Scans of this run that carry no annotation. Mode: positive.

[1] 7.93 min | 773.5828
46.9362 / 6
122.0945 / 9
203.1409 / 9
219.1736 / 100
220.1762 / 18
303.1797 / 8
305.1861 / 9
509.3400 / 8
511.3455 / 8
512.3625 / 7
538.3951 / 12
663.4314 / 7
715.4868 / 12
773.5810 / 87

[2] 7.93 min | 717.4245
107.9689 / 13
193.1716 / 13
248.9064 / 13
366.2427 / 14
441.2156 / 20
442.2280 / 38
497.2757 / 100
497.3375 / 24
498.2828 / 62
499.2882 / 17
537.4223 / 15
677.5503 / 16
715.5879 / 16
717.4327 / 17

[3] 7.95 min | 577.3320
162.9777 / 18
168.9376 / 27
188.9419 / 20
240.9565 / 100
242.9534 / 46
296.1723 / 17
318.2273 / 17
409.1459 / 36
410.1574 / 20
411.1434 / 16
427.3138 / 16
537.2238 / 19
575.5234 / 25
577.3362 / 26

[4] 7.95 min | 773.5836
115.0747 / 16
155.0891 / 18
194.9870 / 14
219.1394 / 19
219.1727 / 100
220.1794 / 35
305.1767 / 14
344.1689 / 14
417.2725 / 16
455.2890 / 20
509.3358 / 17
766.8597 / 15
771.4848 / 16
773.5876 / 51

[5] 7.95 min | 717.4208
97.0619 / 11
151.1090 / 11
193.1660 / 23
201.0967 / 11
242.1511 / 11
333.9037 / 12
364.1581 / 12
441.2112 / 13
497.2744 / 100
498.2853 / 20
499.2863 / 15
523.0857 / 11
715.5231 / 11
717.4192 / 13

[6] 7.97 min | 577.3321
111.1185 / 18
143.0125 / 18
176.0410 / 18
186.9480 / 22
210.0973 / 17
240.9571 / 100
241.9589 / 24
242.9548 / 38
243.9582 / 18
409.1467 / 52
410.1371 / 17
411.1412 / 45
441.2497 / 20
577.3293 / 29

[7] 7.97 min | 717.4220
183.0631 / 20
193.1497 / 21
215.1385 / 21
246.8534 / 22
309.1180 / 23
346.1319 / 25
404.2505 / 21
441.2155 / 42
442.2118 / 22
497.2758 / 100
498.2758 / 98
499.2985 / 20
714.9672 / 21
717.4152 / 23

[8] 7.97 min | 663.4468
327.0795 / 43
383.1432 / 66
439.1962 / 74
440.1926 / 41
495.2625 / 91
496.2651 / 49
541.3986 / 55
551.3204 / 98
561.2917 / 40
607.3911 / 68
608.3837 / 58
661.3522 / 100
661.4987 / 87
663.4431 / 38

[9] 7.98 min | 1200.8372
397.2696 / 4
411.6516 / 4
519.5493 / 4
537.3925 / 100
538.3961 / 57
539.3956 / 8
540.3961 / 3
683.4120 / 5
685.4306 / 22
686.4316 / 16
687.4488 / 8
899.5934 / 4
921.6051 / 5
922.5671 / 5

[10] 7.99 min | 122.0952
85.1044 / 37
91.9175 / 31
93.0622 / 44
106.0649 / 49
107.0710 / 100
108.0721 / 48
120.0836 / 45
122.0949 / 51

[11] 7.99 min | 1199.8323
219.1821 / 4
393.4346 / 4
418.2441 / 3
447.3076 / 4
537.3903 / 100
538.3949 / 32
538.4645 / 4
539.3915 / 15
540.3948 / 3
578.9276 / 4
683.4045 / 4
685.4297 / 24
686.4362 / 14
687.4429 / 6

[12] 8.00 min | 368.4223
105.0518 / 16
114.1284 / 13
131.0683 / 15
176.1414 / 15
208.1056 / 18
212.1362 / 13
213.0968 / 14
265.8889 / 15
283.2715 / 18
284.0728 / 15
336.1839 / 14
355.1963 / 18
366.2804 / 17
368.4259 / 100

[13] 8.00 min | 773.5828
94.0248 / 13
142.0944 / 11
145.0925 / 11
194.9986 / 11
219.1725 / 100
261.1114 / 11
263.1286 / 18
304.1791 / 19
509.3340 / 13
511.3494 / 11
538.4000 / 15
641.4323 / 13
771.4635 / 11
773.5776 / 72

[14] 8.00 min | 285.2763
115.9602 / 45
156.1715 / 62
175.0916 / 52
184.1080 / 100
185.1191 / 90
197.1111 / 51
198.1296 / 47
212.1570 / 81
237.1131 / 45
242.1476 / 53
250.9765 / 45
265.2240 / 54
268.1624 / 68
272.1996 / 51

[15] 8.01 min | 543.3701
133.1340 / 46
149.1298 / 43
164.9303 / 74
216.9824 / 62
220.9962 / 42
233.0154 / 49
236.9506 / 40
301.0766 / 57
329.0994 / 55
377.8667 / 47
540.3942 / 100
541.3958 / 65
541.4249 / 72
543.3674 / 43

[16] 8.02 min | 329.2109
45.9661 / 45
162.9334 / 71
172.1097 / 49
180.9455 / 100
182.9512 / 84
184.1137 / 50
196.9211 / 41
200.0505 / 49
216.9725 / 42
232.8597 / 46
233.1241 / 44
236.9644 / 46
257.2714 / 47
270.1968 / 46

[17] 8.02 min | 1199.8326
219.1723 / 4
537.3904 / 100
538.3927 / 36
539.3936 / 13
540.3965 / 8
563.2170 / 3
684.4260 / 4
685.4333 / 15
686.4377 / 12
687.4353 / 4
688.4419 / 3
1197.7152 / 4

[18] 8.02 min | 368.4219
100.1110 / 15
129.0526 / 11
142.1513 / 13
184.1175 / 12
185.2238 / 12
198.1295 / 12
212.1593 / 13
227.0256 / 11
296.2026 / 12
305.2074 / 12
308.2401 / 13
333.2633 / 15
366.2647 / 11
368.4188 / 100

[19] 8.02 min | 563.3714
123.0440 / 13
214.1586 / 14
216.1819 / 19
256.2635 / 13
283.3250 / 13
308.2157 / 16
346.0614 / 13
435.3448 / 17
543.4920 / 13
560.4818 / 29
561.3766 / 18
561.4847 / 18
561.7038 / 13
563.3738 / 100

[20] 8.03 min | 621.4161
168.9333 / 19
186.9505 / 27
222.9473 / 18
240.9604 / 100
241.9564 / 20
242.9568 / 76
409.1437 / 23
411.1479 / 40
537.3839 / 19
577.3357 / 23
578.3466 / 34
579.3248 / 19
619.4478 / 26
621.4185 / 79

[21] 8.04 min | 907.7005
393.2948 / 11
394.2973 / 3
537.3934 / 100
538.3973 / 35
539.3939 / 10

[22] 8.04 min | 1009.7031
495.2970 / 43
496.3020 / 13
537.3924 / 100
538.3948 / 44
539.3945 / 12

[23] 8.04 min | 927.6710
413.2630 / 8
537.3929 / 100
538.3974 / 32
539.3937 / 11

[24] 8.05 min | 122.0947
85.9051 / 43
105.9514 / 42
106.0645 / 100
107.0726 / 82
108.0329 / 25
108.0639 / 49
118.0638 / 45
122.0943 / 33

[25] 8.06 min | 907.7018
393.2947 / 13
394.2996 / 3
537.3925 / 100
538.3965 / 30
539.3966 / 14

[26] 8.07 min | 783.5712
122.0923 / 6
171.0015 / 4
189.0153 / 8
281.1672 / 5
301.1372 / 9
320.2649 / 4
330.0016 / 4
393.2947 / 100
394.2992 / 32
395.2977 / 6
413.2648 / 50
414.2644 / 19
415.2715 / 6
781.5037 / 4

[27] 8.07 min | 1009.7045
175.1286 / 3
206.1121 / 3
337.7042 / 3
494.3345 / 3
495.2977 / 43
496.3043 / 23
497.3210 / 4
497.3994 / 4
537.3927 / 100
538.3943 / 31
539.3945 / 13
540.3958 / 4

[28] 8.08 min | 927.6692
413.2644 / 10
537.3924 / 100
538.3951 / 33
539.3921 / 13

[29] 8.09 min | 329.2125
66.9845 / 50
90.9146 / 40
136.9528 / 48
162.9361 / 74
180.9448 / 100
240.2778 / 44
245.0149 / 46
271.8517 / 50
285.0499 / 43
288.3290 / 55
312.1595 / 53
314.2437 / 68
315.2492 / 45
327.1726 / 41

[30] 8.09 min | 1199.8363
460.7390 / 4
537.3918 / 100
538.3174 / 5
538.3951 / 42
539.3901 / 14
540.3873 / 4
685.4270 / 13
686.4330 / 11
687.4396 / 4
703.4404 / 4

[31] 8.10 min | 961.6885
109.1030 / 26
121.1022 / 23
221.0821 / 27
300.1933 / 29
329.0943 / 23
331.2209 / 23
401.7493 / 26
401.9727 / 28
428.2560 / 25
449.3644 / 25
534.3757 / 24
537.3894 / 100
538.3875 / 39
684.3299 / 25

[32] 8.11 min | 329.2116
91.0551 / 19
95.9881 / 17
96.9205 / 14
167.0709 / 15
171.1006 / 17
174.0921 / 16
180.9446 / 16
222.9623 / 15
228.9852 / 15
240.2717 / 16
270.2786 / 21
314.2470 / 100
315.2486 / 26
327.2448 / 15

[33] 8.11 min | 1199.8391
369.2305 / 3
447.9391 / 3
451.1422 / 3
469.4697 / 3
485.8999 / 3
502.8537 / 4
537.3906 / 100
537.6580 / 3
538.3939 / 45
539.3972 / 12
540.3930 / 4
685.4312 / 15
686.4385 / 10
691.4280 / 3

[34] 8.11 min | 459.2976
130.0585 / 7
147.1191 / 13
155.0045 / 7
231.2043 / 7
231.8494 / 7
235.0507 / 100
236.0540 / 15
285.0060 / 7
291.1122 / 92
292.1140 / 17
347.1762 / 42
348.1763 / 13
457.3070 / 8
457.3448 / 9

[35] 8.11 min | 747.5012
139.0666 / 34
156.0794 / 33
161.0949 / 39
187.0024 / 35
205.0798 / 38
251.0903 / 65
348.1751 / 35
635.3716 / 38
661.4883 / 41
687.4696 / 43
709.3673 / 37
744.5083 / 58
744.5545 / 50
747.5051 / 100

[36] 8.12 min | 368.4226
64.0858 / 14
143.0809 / 12
147.1209 / 12
185.1236 / 15
228.1757 / 13
246.1345 / 11
249.9873 / 12
284.2874 / 13
299.1663 / 12
308.2786 / 12
317.0596 / 11
353.3193 / 12
355.2299 / 12
368.4203 / 100

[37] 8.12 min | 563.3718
66.9339 / 17
110.0175 / 17
125.1126 / 20
149.1288 / 16
206.9013 / 14
332.7405 / 17
406.9160 / 16
521.3690 / 17
522.4567 / 14
533.4556 / 16
558.1317 / 14
560.4891 / 15
561.3826 / 19
563.3727 / 100

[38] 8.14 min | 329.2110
57.0257 / 73
86.9727 / 80
87.0785 / 73
105.9758 / 100
108.9262 / 88
172.0052 / 75
174.0946 / 75
180.9280 / 93
180.9459 / 75
188.1226 / 83
194.9330 / 83
200.9920 / 75
240.2864 / 78
252.1474 / 98

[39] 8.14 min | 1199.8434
415.7805 / 4
536.8964 / 3
537.3893 / 100
538.3971 / 50
539.3940 / 15
540.3728 / 4
540.4119 / 3
544.2854 / 3
685.4339 / 15
686.4362 / 7
687.4424 / 5
688.4135 / 3

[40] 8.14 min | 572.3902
95.0853 / 42
114.0926 / 99
115.0979 / 64
116.1059 / 47
155.9450 / 45
187.8851 / 49
266.1339 / 45
291.1203 / 42
292.1093 / 64
293.1581 / 42
294.0960 / 44
347.1824 / 42
400.2541 / 46
569.4727 / 100

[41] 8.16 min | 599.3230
108.0783 / 3
109.0738 / 3
125.1304 / 2
138.1012 / 2
243.1180 / 3
284.7944 / 2
318.3580 / 3
489.4030 / 3
530.4212 / 2
534.1178 / 2
595.6065 / 3
596.4835 / 2
597.4956 / 7
599.3235 / 100

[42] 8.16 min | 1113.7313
537.3903 / 11
538.3972 / 4
539.3872 / 4
599.3223 / 100
599.3940 / 5
600.3264 / 36
601.3313 / 9

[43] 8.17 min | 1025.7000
271.1399 / 3
371.6823 / 3
449.1954 / 3
507.3017 / 6
511.2918 / 23
511.3914 / 4
512.2942 / 13
513.4163 / 4
537.3923 / 100
538.2882 / 4
538.3963 / 54
538.4651 / 6
539.3983 / 20
540.3933 / 7

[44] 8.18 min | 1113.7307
185.1102 / 3
461.1065 / 4
526.5734 / 3
537.3946 / 16
538.3934 / 8
539.3885 / 4
543.8683 / 3
597.5063 / 3
599.3239 / 100
600.3239 / 24
601.3303 / 13
602.3271 / 7
603.3643 / 4

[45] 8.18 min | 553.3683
85.9991 / 20
117.0538 / 19
216.1206 / 19
371.1724 / 18
385.1915 / 18
404.0145 / 18
509.4141 / 23
511.2948 / 100
537.5229 / 18
550.6276 / 37
550.9981 / 20
551.3518 / 35
551.4254 / 27
551.6359 / 71

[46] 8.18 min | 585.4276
55.0574 / 40
163.1089 / 52
219.1756 / 100
249.1266 / 85
278.0731 / 37
291.1569 / 38
305.1884 / 88
530.3838 / 71
547.3972 / 43
582.3859 / 48
583.3925 / 44
583.4885 / 47
583.8951 / 52
585.4286 / 69

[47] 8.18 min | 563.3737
122.0987 / 13
188.1420 / 15
279.1927 / 14
291.2973 / 11
310.2948 / 11
445.2810 / 15
455.2229 / 12
518.5336 / 15
520.3573 / 12
523.3826 / 24
525.4184 / 12
561.3981 / 21
561.8295 / 12
563.3743 / 100

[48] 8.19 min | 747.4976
177.0884 / 44
200.1238 / 32
233.0801 / 59
251.0897 / 46
269.1009 / 41
339.2382 / 32
460.2436 / 38
515.3386 / 45
537.3958 / 58
579.3397 / 36
687.4850 / 36
744.5223 / 51
744.5618 / 36
747.4971 / 100

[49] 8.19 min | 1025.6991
250.2078 / 13
253.7337 / 11
490.3152 / 13
507.2799 / 12
510.4344 / 16
511.2879 / 17
517.4147 / 13
537.3899 / 100
538.3940 / 39
539.3769 / 33
551.3626 / 12
599.3190 / 14
782.3752 / 12
1003.1432 / 12

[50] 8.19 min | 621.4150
232.9844 / 13
240.9561 / 77
241.9550 / 18
242.9556 / 100
409.1447 / 33
410.1485 / 23
411.1464 / 26
412.1447 / 12
577.3308 / 39
578.3287 / 25
579.3303 / 40
580.3360 / 15
619.4086 / 14
621.4153 / 43

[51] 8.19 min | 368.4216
106.0620 / 13
121.0957 / 15
160.1112 / 13
175.1232 / 13
184.1176 / 16
212.1347 / 15
213.1492 / 15
218.0943 / 18
246.9160 / 15
252.1794 / 13
253.1570 / 13
253.8193 / 17
366.2764 / 13
368.4253 / 100

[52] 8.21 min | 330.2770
91.0523 / 6
118.9913 / 3
154.0695 / 4
174.0933 / 4
230.1492 / 7
244.1658 / 6
245.1727 / 6
300.1762 / 3
300.2322 / 14
301.2418 / 4
305.1956 / 3
314.2452 / 57
315.2496 / 34
330.2767 / 100

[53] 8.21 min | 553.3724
107.0854 / 15
115.0213 / 16
122.0944 / 14
207.0447 / 16
247.9431 / 14
256.1588 / 17
298.3481 / 25
407.2579 / 14
410.3163 / 15
511.4046 / 29
526.8295 / 15
550.6279 / 100
551.4383 / 24
551.6208 / 41

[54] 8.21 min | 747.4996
115.0725 / 31
177.0899 / 33
205.0852 / 34
223.0964 / 31
233.0792 / 70
251.0906 / 66
252.0866 / 32
269.0990 / 100
464.2236 / 31
537.3970 / 81
575.3544 / 27
687.4786 / 44
709.3737 / 46
747.4971 / 75

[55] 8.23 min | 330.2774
148.9348 / 8
184.0749 / 10
186.9567 / 8
220.1071 / 8
232.1684 / 8
259.0407 / 8
263.0218 / 9
264.9266 / 9
300.2280 / 13
314.2474 / 40
315.2511 / 29
315.2807 / 8
316.2635 / 8
330.2753 / 100

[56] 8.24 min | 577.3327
240.9555 / 92
242.9580 / 24
259.0465 / 40
315.1147 / 24
337.0982 / 28
393.1628 / 89
394.1600 / 25
409.1390 / 67
410.1447 / 32
411.1426 / 33
449.2217 / 100
505.2814 / 77
575.4030 / 31
577.3373 / 56

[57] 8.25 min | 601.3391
86.9358 / 7
95.0701 / 8
109.1011 / 7
119.1000 / 6
191.1740 / 7
223.0966 / 7
251.1852 / 6
308.2269 / 7
383.3896 / 8
512.1951 / 7
537.3900 / 16
599.3173 / 12
599.4590 / 7
601.3394 / 100

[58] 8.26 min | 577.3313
95.0837 / 21
104.0649 / 19
126.9294 / 20
129.9816 / 22
168.9328 / 74
186.9482 / 20
194.9517 / 23
209.7776 / 20
240.9585 / 100
242.9567 / 31
409.1460 / 54
411.1419 / 22
575.3846 / 31
577.3248 / 39

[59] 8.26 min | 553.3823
95.0080 / 26
136.9577 / 29
147.1161 / 45
208.0773 / 27
217.2018 / 32
314.1768 / 50
445.2356 / 30
509.3059 / 53
510.3097 / 37
513.3354 / 28
550.6236 / 93
551.3538 / 100
551.4193 / 60
553.3806 / 30

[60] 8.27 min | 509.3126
162.0869 / 8
208.0599 / 10
209.1350 / 8
346.6953 / 9
375.2987 / 8
377.2678 / 10
378.2039 / 8
440.8362 / 8
486.7214 / 8
501.9175 / 9
505.0528 / 8
506.3374 / 13
507.3640 / 11
509.3131 / 100

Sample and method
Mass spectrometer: maXis
Study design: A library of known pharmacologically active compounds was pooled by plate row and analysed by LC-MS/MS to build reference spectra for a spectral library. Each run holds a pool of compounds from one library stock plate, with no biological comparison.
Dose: 10 µM
Extract: methanol
Run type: standard
Project: NIH Pharmacologically Active Library
